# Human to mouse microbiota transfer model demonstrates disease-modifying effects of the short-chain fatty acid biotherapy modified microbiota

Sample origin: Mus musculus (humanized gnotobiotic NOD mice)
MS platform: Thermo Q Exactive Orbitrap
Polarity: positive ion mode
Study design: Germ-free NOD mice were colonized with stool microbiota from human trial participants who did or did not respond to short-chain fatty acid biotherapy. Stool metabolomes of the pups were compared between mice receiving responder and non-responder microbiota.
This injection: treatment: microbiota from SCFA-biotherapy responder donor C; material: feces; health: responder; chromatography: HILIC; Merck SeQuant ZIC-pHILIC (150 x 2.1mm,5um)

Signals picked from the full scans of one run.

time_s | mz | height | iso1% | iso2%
1030 | 391.1474 | 1.9e6 | - | -
1030 | 337.1727 | 1.1e6 | - | -
1031 | 684.2562 | 5.6e6 | 31 | -
1031 | 391.1833 | 2.1e6 | - | -
1033 | 816.2990 | 3.9e6 | - | -
1034 | 374.1197 | 2.0e6 | 17 | -
1034 | 335.1568 | 1.8e6 | - | -
1034 | 402.1625 | 1.3e6 | - | -
1037 | 387.1625 | 2.6e6 | 17 | -
1037 | 222.1090 | 2.5e6 | - | -
1037 | 817.3023 | 1.5e6 | - | -
1039 | 258.0977 | 2.6e6 | - | -
1040 | 255.1707 | 3.7e6 | - | -
1040 | 279.0271 | 1.5e6 | - | -
1040 | 176.1034 | 1.5e6 | - | -
1040 | 453.2078 | 1.2e6 | - | -
1040 | 209.1397 | 1.1e6 | 26 | -
1041 | 978.3523 | 3.3e6 | 39 | -
1041 | 344.1567 | 2.7e6 | - | -
1041 | 146.1543 | 2.1e6 | 11 | -
1042 | 359.1681 | 2.0e6 | - | -
1042 | 847.3122 | 1.6e6 | - | -
1042 | 645.2404 | 1.1e6 | - | -
1044 | 277.1757 | 1.7e6 | - | -
1045 | 846.3089 | 4.4e6 | - | -
1045 | 400.2082 | 3.0e6 | 24 | -
1045 | 463.2037 | 1.2e6 | - | -
1045 | 867.2374 | 1.2e6 | 36 | -
1046 | 423.1737 | 1.0e6 | - | -
1047 | 347.1229 | 1.7e6 | 20 | -
1047 | 178.1078 | 1.1e6 | - | -
1048 | 1140.4060 | 1.5e6 | 56 | 23
1049 | 357.1659 | 4.4e6 | - | -
1049 | 198.1131 | 1.1e6 | - | -
1050 | 422.1708 | 5.0e6 | - | -
1050 | 330.0937 | 3.7e6 | 14 | -
1051 | 383.1237 | 2.6e6 | 16 | -
1051 | 386.1932 | 1.5e6 | 28 | -
1053 | 1008.3631 | 2.7e6 | 40 | -
1053 | 299.1723 | 2.2e6 | - | -
1054 | 346.1765 | 1.8e6 | - | -
1054 | 200.0560 | 1.3e6 | - | -
1054 | 660.7476 | 1.8e6 | 59 | -
1054 | 726.2672 | 1.7e6 | 63 | -
1054 | 405.1743 | 1.2e6 | - | -
1055 | 160.0972 | 2.2e6 | - | -
1056 | 349.1359 | 3.6e6 | - | -
1056 | 404.2150 | 2.4e6 | - | -
1056 | 181.1340 | 1.2e6 | - | -
1057 | 390.1998 | 1.7e6 | - | -
1057 | 342.1395 | 1.1e6 | - | -
1057 | 430.2198 | 1.0e6 | - | -
1058 | 434.1891 | 4.8e6 | 17 | -
1058 | 660.2461 | 3.2e6 | - | -
1058 | 358.1700 | 1.1e6 | - | -
1059 | 1170.4162 | 1.0e6 | 59 | -
1060 | 291.1554 | 4.3e6 | 14 | -
1060 | 267.1595 | 2.5e6 | - | -
1060 | 277.1038 | 1.1e6 | - | -
1061 | 741.2724 | 3.6e6 | 68 | -
1061 | 243.0746 | 2.1e6 | - | -
1061 | 250.1441 | 1.8e6 | - | -
1061 | 227.1008 | 1.7e6 | - | -
1062 | 675.2509 | 1.9e6 | 67 | -
1063 | 335.1566 | 1.7e6 | - | -
1063 | 807.2929 | 1.2e6 | - | -
1064 | 137.0600 | 1.4e6 | - | -
1065 | 235.1293 | 2.4e6 | - | -
1065 | 160.0761 | 1.1e6 | - | -
1067 | 822.8001 | 1.3e6 | 55 | -
1067 | 742.2750 | 1.3e6 | 50 | -
1067 | 228.6141 | 1.3e6 | - | -
1068 | 359.1675 | 3.4e6 | 20 | -
1068 | 138.1029 | 2.8e6 | 13 | -
1068 | 756.2769 | 2.2e6 | - | -
1068 | 392.1803 | 1.1e6 | - | -
1069 | 260.0534 | 4.9e6 | - | -
1069 | 391.1828 | 2.3e6 | - | -
1069 | 243.0268 | 1.4e6 | - | -
1069 | 379.1828 | 1.2e6 | - | -
1071 | 822.2993 | 1.7e6 | - | -
1071 | 148.1561 | 1.1e6 | - | -
1072 | 456.2206 | 4.3e6 | 25 | -
1072 | 307.1616 | 3.3e6 | - | -
1072 | 262.1403 | 1.8e6 | - | -
1072 | 270.0588 | 1.6e6 | - | -
1072 | 756.7783 | 1.2e6 | - | -
1073 | 248.0769 | 5.1e6 | 13 | -
1073 | 416.2024 | 1.9e6 | - | -
1073 | 237.1603 | 1.7e6 | - | -
1074 | 475.3260 | 1.4e6 | - | -
1075 | 148.1450 | 2.0e6 | - | -
1075 | 233.1251 | 1.8e6 | - | -
1078 | 290.1464 | 3.3e6 | - | -
1078 | 148.1497 | 2.7e6 | - | -
1078 | 249.1450 | 1.7e6 | - | -
1079 | 148.1443 | 3.3e6 | - | -
1080 | 351.1765 | 2.2e6 | - | -
1081 | 148.1537 | 4.5e6 | - | -
1081 | 148.1170 | 3.1e6 | - | -
